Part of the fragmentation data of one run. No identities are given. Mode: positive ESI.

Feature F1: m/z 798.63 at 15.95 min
266.82 21
651.51 9
700.11 6
724.54 20
727.24 18
739.73 12
762.27 16
766.16 14
786.44 18
798.74 100

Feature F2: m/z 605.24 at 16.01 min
425.34 22
476.92 36
482.28 29
493.13 80
549.05 80
549.69 37
567.14 24
590.40 25
595.08 31
604.97 100

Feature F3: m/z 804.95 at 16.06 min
342.60 3
412.94 100
413.98 54
425.63 7
503.96 3
608.76 8
683.43 9
713.79 5
730.58 5
805.17 16

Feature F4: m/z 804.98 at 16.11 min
412.92 100
413.98 91
429.34 5
605.28 7
773.35 5
783.32 5
793.70 9
795.64 9
796.37 5
805.23 5

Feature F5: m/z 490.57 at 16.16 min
266.62 84
297.86 22
359.65 21
368.28 10
377.90 42
378.72 100
393.61 53
409.95 31
466.87 19
467.55 25

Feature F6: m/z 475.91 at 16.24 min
334.58 33
352.31 60
353.43 33
362.61 75
363.70 32
366.44 45
380.15 48
381.26 38
394.21 100
475.85 54

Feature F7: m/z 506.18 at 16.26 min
270.59 64
280.79 23
359.26 29
375.98 25
417.67 30
446.34 22
464.90 44
465.97 23
476.76 22
506.15 100

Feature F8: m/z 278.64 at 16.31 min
86.58 8
99.59 8
112.32 12
148.83 69
155.31 9
166.58 100
204.49 30
263.03 32
269.64 7
278.76 22

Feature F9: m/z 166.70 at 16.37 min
104.54 48
119.88 44
120.66 23
122.88 23
132.71 31
134.64 70
137.75 60
148.70 60
152.39 35
166.91 100

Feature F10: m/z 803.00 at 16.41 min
324.05 38
481.21 17
618.63 39
636.30 10
646.96 7
661.24 12
704.95 20
717.65 11
771.75 30
803.27 100

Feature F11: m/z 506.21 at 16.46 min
228.81 40
262.56 27
348.16 28
398.79 29
404.41 58
430.92 31
447.85 31
448.61 43
458.70 100
471.32 42

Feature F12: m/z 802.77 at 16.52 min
459.00 54
604.54 25
690.84 31
705.17 100
730.34 41
753.17 34
770.37 42
772.91 23
773.75 26
784.99 34

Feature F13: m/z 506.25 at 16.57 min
147.90 28
340.76 23
393.69 50
394.94 25
448.32 24
455.53 46
475.73 100
486.55 25
494.92 26
495.59 30

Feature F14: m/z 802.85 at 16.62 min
405.94 44
507.32 20
549.23 27
637.32 39
649.53 100
658.66 15
698.37 12
785.90 72
788.55 50

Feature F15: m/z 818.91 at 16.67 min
426.36 55
442.38 100
553.78 61
660.03 35
689.60 72
770.40 28
782.34 81
783.70 81
786.15 50
786.80 29

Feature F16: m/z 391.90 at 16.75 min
112.42 7
148.84 90
149.85 3
162.92 5
166.65 39
259.60 8
260.42 40
277.94 4
278.62 100
279.59 4

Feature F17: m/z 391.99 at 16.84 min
112.66 6
148.86 96
149.84 5
166.64 48
167.61 4
259.21 4
260.35 40
277.97 11
278.64 100
279.62 9

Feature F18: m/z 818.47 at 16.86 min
344.83 63
464.76 30
553.00 87
678.20 46
728.84 84
789.78 100
797.60 37
799.29 45
808.28 56
818.21 40

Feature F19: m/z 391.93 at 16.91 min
112.35 7
148.87 76
149.92 4
166.64 42
180.54 3
259.13 4
259.75 3
260.40 36
278.60 100
279.67 4

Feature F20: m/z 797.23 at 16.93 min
538.59 41
574.38 100
601.05 14
624.93 18
685.15 15
715.91 28
755.72 22
765.87 5

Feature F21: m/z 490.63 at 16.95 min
266.48 100
377.60 15
378.73 59
396.12 19
410.06 11
420.47 10
422.89 11
426.71 10
454.83 10
482.16 13

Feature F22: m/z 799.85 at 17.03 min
426.14 11
604.90 43
699.83 55
754.08 38
754.70 78
772.04 49
781.97 54
784.83 30
800.10 100

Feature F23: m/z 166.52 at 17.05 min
74.72 22
90.89 20
97.69 28
119.82 100
133.56 39
134.71 56
147.55 9
148.70 70
152.49 74
163.88 9

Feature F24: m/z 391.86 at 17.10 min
112.53 4
148.84 91
149.66 4
162.86 4
166.64 47
258.84 3
259.58 3
260.39 39
278.62 100
279.71 6

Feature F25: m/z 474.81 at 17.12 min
334.51 95
348.55 17
352.32 100
362.76 50
366.18 47
379.62 41
380.33 60
393.87 29
394.65 22
474.91 36

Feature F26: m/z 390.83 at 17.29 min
112.47 3
148.87 100
162.75 4
166.64 58
260.31 19
277.80 3
278.63 77

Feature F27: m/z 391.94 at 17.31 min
112.56 8
148.83 97
166.61 40
180.67 4
258.88 3
259.87 16
260.48 41
277.98 14
278.66 100
279.65 9

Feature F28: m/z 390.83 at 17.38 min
112.69 2
148.87 100
162.95 2
166.61 47
180.56 2
258.80 3
260.31 17
277.89 4
278.66 74

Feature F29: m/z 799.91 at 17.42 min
357.03 43
416.97 57
679.96 25
713.47 34
718.04 84
728.08 94
738.16 38
762.54 40
790.26 42
799.95 100

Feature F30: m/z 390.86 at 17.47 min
112.52 4
148.84 100
163.01 2
166.65 42
180.65 2
259.21 4
260.37 20
277.90 4
278.62 68

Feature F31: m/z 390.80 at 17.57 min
112.59 3
148.86 100
166.64 54
180.53 3
259.29 4
260.35 19
278.63 87

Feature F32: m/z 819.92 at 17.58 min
367.64 30
563.13 15
575.12 100
670.08 21
707.46 16
718.79 15
786.97 15
788.07 28
801.14 15
818.37 15

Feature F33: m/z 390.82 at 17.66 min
120.76 2
148.83 100
165.95 3
166.66 53
259.36 2
260.42 15
277.68 2
278.62 71

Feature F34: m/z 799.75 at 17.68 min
412.85 41
506.94 11
641.04 13
720.22 52
778.71 43
782.18 4
783.69 100
800.12 17

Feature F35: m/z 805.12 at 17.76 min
412.90 71
413.97 100
475.76 4
683.40 7
706.00 10
736.91 4
760.85 2
785.04 6
803.09 8
805.22 4

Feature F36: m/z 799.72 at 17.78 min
469.77 28
603.06 30
652.26 100
669.11 24
715.35 53
717.98 18
734.46 63
737.18 25
780.28 60

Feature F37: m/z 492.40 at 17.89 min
297.72 57
334.33 33
379.61 90
381.02 33
397.24 85
411.08 100
412.05 39
428.89 51
474.73 24
492.28 59

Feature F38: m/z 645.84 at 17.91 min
359.65 32
421.81 55
474.80 42
492.04 33
502.18 39
532.66 38
546.32 67
553.66 35
590.40 38
610.76 100

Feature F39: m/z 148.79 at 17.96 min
84.58 9
102.24 2
113.35 3
116.51 100
129.58 3
133.14 3
134.45 33
148.74 28

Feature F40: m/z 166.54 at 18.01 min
84.79 13
106.99 18
117.66 8
119.75 100
120.56 26
134.61 66
148.68 42
152.07 14
162.88 16
166.38 39

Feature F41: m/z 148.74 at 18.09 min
72.68 3
101.54 7
115.95 8
116.56 100
130.61 7
134.48 35
148.66 16

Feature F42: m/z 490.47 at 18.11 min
266.51 100
284.04 10
298.33 15
326.76 13
350.58 23
364.90 11
377.83 19
378.71 94
409.96 45
419.30 17

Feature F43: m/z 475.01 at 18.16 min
334.56 65
348.60 24
351.63 27
352.43 45
362.82 43
366.31 37
379.31 17
380.35 90
394.37 58
474.90 100

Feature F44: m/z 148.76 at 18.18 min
84.82 2
115.70 5
116.53 100
129.68 3
134.38 28
148.83 30

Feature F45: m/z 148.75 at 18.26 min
102.74 5
116.53 100
119.23 2
129.78 2
133.64 10
134.41 16
148.71 34

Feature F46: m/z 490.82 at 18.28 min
266.60 45
377.73 8
378.70 100
393.01 7
394.45 5
409.87 17
410.50 9
464.05 6
481.99 5
490.93 17

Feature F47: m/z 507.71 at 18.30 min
300.71 85
351.42 40
366.05 30
376.38 34
381.40 46
418.64 46
460.73 52
480.60 29
490.48 50
507.57 100

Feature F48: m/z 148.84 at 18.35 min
72.65 2
115.79 6
116.49 100
129.51 3
134.38 33
148.76 47

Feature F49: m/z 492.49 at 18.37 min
305.63 49
379.55 100
380.44 50
397.39 89
398.24 69
411.14 52
428.24 54
436.59 59
449.45 52
492.75 59

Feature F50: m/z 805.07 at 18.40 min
412.35 4
413.00 100
413.97 100
436.19 6
548.59 4
610.01 8
707.09 4
771.39 11
772.94 7
805.38 4

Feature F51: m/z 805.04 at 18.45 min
412.98 100
414.02 82
623.18 3
628.12 7
668.79 3
691.53 5
754.97 3
758.77 10
774.40 3
804.88 3

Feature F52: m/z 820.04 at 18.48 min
437.72 35
440.52 34
455.04 51
523.08 80
618.76 53
624.09 100
625.08 44
667.66 46
683.85 34
773.67 63

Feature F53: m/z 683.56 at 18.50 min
268.63 6
340.83 6
342.06 8
354.68 8
355.59 8
357.92 8
358.54 67
372.70 8
428.70 100
683.25 19

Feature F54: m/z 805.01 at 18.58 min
412.94 100
414.00 74
774.42 2
786.99 2
788.95 2
805.06 16

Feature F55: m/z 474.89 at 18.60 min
334.55 76
347.99 16
352.38 100
362.72 59
364.60 16
365.89 35
366.56 25
380.17 94
394.18 39
474.88 69

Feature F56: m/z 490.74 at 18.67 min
266.73 71
283.98 9
378.74 100
387.17 9
392.45 18
409.76 18
410.64 8
426.29 12
472.94 12
491.02 18

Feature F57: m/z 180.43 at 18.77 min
97.53 7
121.81 14
123.64 9
134.33 5
138.76 6
147.44 3
148.66 26
162.70 100

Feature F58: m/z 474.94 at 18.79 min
334.59 100
350.79 23
351.74 31
352.38 69
362.66 39
366.30 71
379.08 18
380.16 84
394.50 49
474.91 86

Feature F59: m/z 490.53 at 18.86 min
234.55 8
266.68 62
350.50 14
378.64 100
407.25 7
410.30 32
425.47 10
441.94 10
474.78 14
481.37 10

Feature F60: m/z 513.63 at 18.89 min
317.31 66
363.93 35
400.22 28
414.49 37
423.27 35
445.86 51
477.18 44
480.21 57
503.42 100
504.92 79

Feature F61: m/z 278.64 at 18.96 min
148.66 35
162.75 4
165.00 4
166.61 74
198.85 19
202.74 25
203.48 8
204.60 100
260.61 29
278.71 79

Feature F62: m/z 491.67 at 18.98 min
266.50 17
269.94 7
366.82 10
378.74 100
379.81 10
397.06 9
409.21 6
410.31 10
411.21 10
450.94 8

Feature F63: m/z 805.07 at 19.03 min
336.82 3
412.95 100
413.96 94
431.57 3
682.97 3
755.38 5
756.62 3
771.45 5
776.57 3
805.02 14

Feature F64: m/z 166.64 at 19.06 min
85.28 18
119.60 78
133.75 30
134.79 51
136.71 10
138.69 13
148.73 100
152.44 61
162.78 18
166.79 28

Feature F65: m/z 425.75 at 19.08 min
148.75 21
238.96 13
316.62 100
318.15 26
334.48 84
338.71 24
392.89 18
409.13 13
426.08 62

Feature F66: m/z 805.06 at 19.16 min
412.95 100
413.95 86
656.99 7
672.17 8
678.24 4
716.49 4
743.90 6
766.76 6
787.21 4
789.61 6

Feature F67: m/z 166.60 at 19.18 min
80.79 12
104.86 23
119.79 57
124.85 10
132.77 18
133.95 19
134.62 64
148.76 100
152.54 65
166.57 44

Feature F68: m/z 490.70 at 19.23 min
266.66 41
327.16 8
336.43 9
350.68 11
369.10 16
378.64 100
395.61 10
409.96 31
417.01 12
491.01 40

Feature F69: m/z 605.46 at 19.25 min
354.03 5
381.01 7
410.47 4
425.73 16
478.25 11
493.03 47
549.18 100
594.97 15
595.91 6
605.13 86

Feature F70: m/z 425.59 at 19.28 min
246.22 43
329.75 49
348.85 54
360.72 35
362.75 17
364.06 22
398.04 100
399.20 23
407.70 35
409.12 26

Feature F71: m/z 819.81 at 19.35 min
272.10 23
455.05 31
555.82 51
689.98 100
724.78 32
727.04 31
776.07 36
790.34 39
802.28 22
820.12 89

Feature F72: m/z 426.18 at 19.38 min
239.34 47
263.74 43
320.62 32
329.55 32
362.25 55
380.50 28
393.34 30
408.62 35
417.53 26
426.31 100

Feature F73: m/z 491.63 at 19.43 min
266.51 51
299.21 17
351.92 15
361.28 18
366.51 20
378.67 100
379.83 20
397.44 19
411.30 48
491.60 17

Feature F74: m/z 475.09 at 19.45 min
333.68 12
334.57 64
348.51 17
352.23 98
362.75 41
365.83 27
378.96 14
380.24 78
394.22 56
474.87 100

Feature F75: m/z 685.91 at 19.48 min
354.70 9
355.73 17
358.53 8
428.83 69
429.82 100
430.72 42
460.45 6
604.50 6
656.45 6
686.01 17

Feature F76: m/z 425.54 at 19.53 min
171.76 98
328.57 85
354.88 61
364.90 41
379.45 43
380.99 72
408.08 47
410.41 38
416.02 76
416.84 100

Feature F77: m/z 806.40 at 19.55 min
236.71 7
412.90 26
414.09 50
415.03 7
416.08 20
505.89 12
725.17 12
756.91 49
773.63 14
806.26 100

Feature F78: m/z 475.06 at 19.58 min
334.50 82
348.46 27
351.81 59
352.53 58
362.76 52
365.67 30
366.40 44
380.12 100
394.38 75
474.90 100

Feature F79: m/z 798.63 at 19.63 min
384.72 33
601.40 12
607.16 22
617.91 65
656.17 39
686.98 22
752.73 7
763.39 16
779.94 7
798.82 100

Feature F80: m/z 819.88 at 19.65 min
300.56 69
355.46 57
432.23 68
527.83 78
539.08 76
563.27 65
713.14 74
770.68 81
787.34 100
796.59 64

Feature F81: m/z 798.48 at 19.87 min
407.79 9
410.89 27
446.47 11
468.82 15
603.14 15
604.85 15
737.40 48
751.63 9
754.32 17
798.56 100

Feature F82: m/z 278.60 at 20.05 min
148.73 37
166.58 38
204.62 100
231.86 5
232.71 7
246.38 4
250.23 18
251.55 10
259.65 12
260.57 14

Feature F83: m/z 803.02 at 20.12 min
486.88 45
634.54 43
706.86 34
717.96 93
740.16 30
753.46 81
771.42 43
781.54 40
800.48 100
802.92 77

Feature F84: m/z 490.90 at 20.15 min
266.60 48
298.61 9
378.63 100
408.71 9
410.12 32
418.49 9
427.84 10
434.14 10
482.01 13
490.99 22

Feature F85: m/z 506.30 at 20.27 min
299.34 50
310.95 44
326.37 47
391.02 82
411.28 77
416.69 100
418.25 72
425.45 42
426.66 49
473.56 86

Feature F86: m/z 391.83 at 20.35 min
112.57 5
148.08 4
148.85 93
149.62 3
162.91 4
166.62 44
259.29 3
260.33 38
277.32 2
278.63 100

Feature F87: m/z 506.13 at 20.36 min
193.88 18
355.93 16
393.20 20
403.51 44
420.93 17
460.88 27
476.76 20
486.67 29
496.84 31
506.17 100

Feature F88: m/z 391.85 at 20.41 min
112.65 4
148.86 100
162.77 3
166.68 38
180.70 5
259.05 4
260.30 41
278.62 88

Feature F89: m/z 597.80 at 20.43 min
354.71 18
361.35 24
410.38 25
417.27 42
418.13 48
467.88 20
485.04 36
541.17 100
579.11 22
598.10 19

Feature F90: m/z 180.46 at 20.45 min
96.94 11
120.51 9
122.61 10
133.28 8
144.73 20
148.00 27
161.63 20
162.66 100
166.53 12
180.17 33

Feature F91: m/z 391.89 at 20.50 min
112.46 6
148.86 84
149.71 4
166.08 4
166.68 39
180.69 3
259.67 8
260.44 35
278.62 100
279.66 4

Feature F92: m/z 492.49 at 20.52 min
230.10 19
352.09 16
361.59 33
378.29 30
379.66 100
380.58 20
397.00 38
412.32 58
417.88 23
492.82 36

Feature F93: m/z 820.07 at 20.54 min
466.10 100
509.56 25
637.43 70
638.15 44
756.19 87
761.61 24
770.54 26
779.86 66
798.97 97
802.80 63

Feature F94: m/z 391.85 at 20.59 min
112.56 5
148.86 98
162.74 5
166.64 50
180.65 2
258.89 3
260.24 41
277.55 3
278.57 100
279.65 5

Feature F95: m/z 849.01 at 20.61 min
458.64 50
475.95 24
539.17 34
668.27 25
676.68 53
813.22 28
814.19 19
818.90 32
820.74 29
848.72 100

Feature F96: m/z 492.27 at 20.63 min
266.52 40
334.91 44
352.18 58
379.64 49
380.61 28
397.12 42
410.27 58
411.36 100
451.97 41
492.07 34

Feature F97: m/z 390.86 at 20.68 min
112.76 3
148.85 100
162.81 4
166.62 49
180.50 5
259.89 7
260.52 14
278.64 75

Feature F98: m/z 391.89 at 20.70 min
112.48 4
148.88 90
162.89 3
166.04 4
166.65 39
180.67 3
258.73 4
260.35 52
277.80 2
278.62 100

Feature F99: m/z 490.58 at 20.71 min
189.28 10
266.59 57
378.65 100
389.03 9
408.67 8
410.18 29
418.36 5
419.69 9
454.48 6
475.79 12

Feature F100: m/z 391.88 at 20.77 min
112.44 7
148.85 94
162.78 5
166.64 37
180.64 4
257.82 2
259.12 3
260.33 36
278.58 100
279.66 4

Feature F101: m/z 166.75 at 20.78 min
119.92 65
123.19 6
133.52 8
134.58 100
148.92 81
152.56 69
166.78 94

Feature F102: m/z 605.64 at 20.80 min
353.78 2
369.71 6
410.02 4
418.08 5
425.67 6
426.84 2
437.13 4
493.25 42
549.16 100
594.89 7

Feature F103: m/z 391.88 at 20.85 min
112.49 3
148.86 80
149.92 4
166.07 4
166.68 40
180.55 4
258.59 2
259.90 15
260.54 28
278.61 100

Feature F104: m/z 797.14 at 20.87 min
407.87 51
553.19 20
692.25 26
704.83 41
768.59 19
779.23 32
783.12 2
797.19 100

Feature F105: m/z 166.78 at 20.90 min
106.87 10
119.83 48
124.66 4
133.92 12
134.53 33
148.76 81
149.62 5
152.58 100
164.88 5
166.47 45

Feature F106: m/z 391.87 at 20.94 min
112.58 6
148.89 87
162.79 4
165.96 2
166.63 35
260.29 35
277.78 4
278.63 100

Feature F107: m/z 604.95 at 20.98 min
273.32 9
306.00 8
369.18 10
409.66 12
418.27 14
425.48 40
492.93 82
549.02 100
594.80 36
605.03 29

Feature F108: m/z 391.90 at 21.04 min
112.40 5
148.85 100
162.83 3
166.64 42
180.55 4
258.94 3
260.30 41
277.89 11
278.65 95
279.56 3

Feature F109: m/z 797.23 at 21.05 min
617.27 86
645.31 10
685.39 4
701.84 27
767.60 36
797.27 100

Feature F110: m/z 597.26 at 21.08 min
177.63 25
242.45 27
298.43 30
305.55 49
362.10 33
417.77 31
497.93 32
541.06 100
578.78 35
597.05 58

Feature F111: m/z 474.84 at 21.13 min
316.80 13
334.62 64
348.60 36
351.66 22
352.42 85
362.75 45
366.21 51
380.19 100
394.22 56
474.85 49

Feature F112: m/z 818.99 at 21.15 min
551.11 61
622.97 45
711.69 46
729.27 80
730.09 81
772.09 82
773.33 64
788.23 36
810.26 40
819.16 100

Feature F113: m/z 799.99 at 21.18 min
399.19 37
499.81 50
560.18 52
595.33 100
643.31 28
732.22 30
753.81 34
771.03 54
785.06 39
787.13 42

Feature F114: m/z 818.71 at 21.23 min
623.16 78
671.94 34
684.64 24
704.23 31
729.42 53
737.19 27
764.11 34
782.91 35
801.14 30
818.83 100

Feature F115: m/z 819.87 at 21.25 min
298.39 41
337.08 41
428.80 65
578.14 44
623.75 37
745.03 35
772.92 100
802.38 35
804.53 46
818.35 58

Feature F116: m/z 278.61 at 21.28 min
148.67 40
162.70 18
165.48 29
166.70 100
190.57 31
204.53 43
236.53 14
250.96 16
261.63 13
263.16 13

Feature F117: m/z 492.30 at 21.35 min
268.37 28
352.20 29
366.33 40
378.47 33
379.63 78
397.66 37
411.50 100
417.56 48
425.13 33
477.12 28

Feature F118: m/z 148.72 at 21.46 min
116.50 100
129.89 3
133.68 3
134.43 24
148.83 40

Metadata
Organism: Pseudomonas aeruginosa
Mass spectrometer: LCQ Advantage
Preparation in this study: Culture extracts fractionated into seven fractions (A-G), each run in triplicate; LC-MS/MS on an LCQ Advantage ion trap.
Study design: Pseudomonas aeruginosa PA14 was grown with or without the bile acid taurolithocholic acid (TLCA) to see how it alters specialized metabolism. Extracts were separated into fractions A-G and analysed by tandem MS, with media-only and media plus TLCA controls.
Treatment: untreated
Strain: PA14
Data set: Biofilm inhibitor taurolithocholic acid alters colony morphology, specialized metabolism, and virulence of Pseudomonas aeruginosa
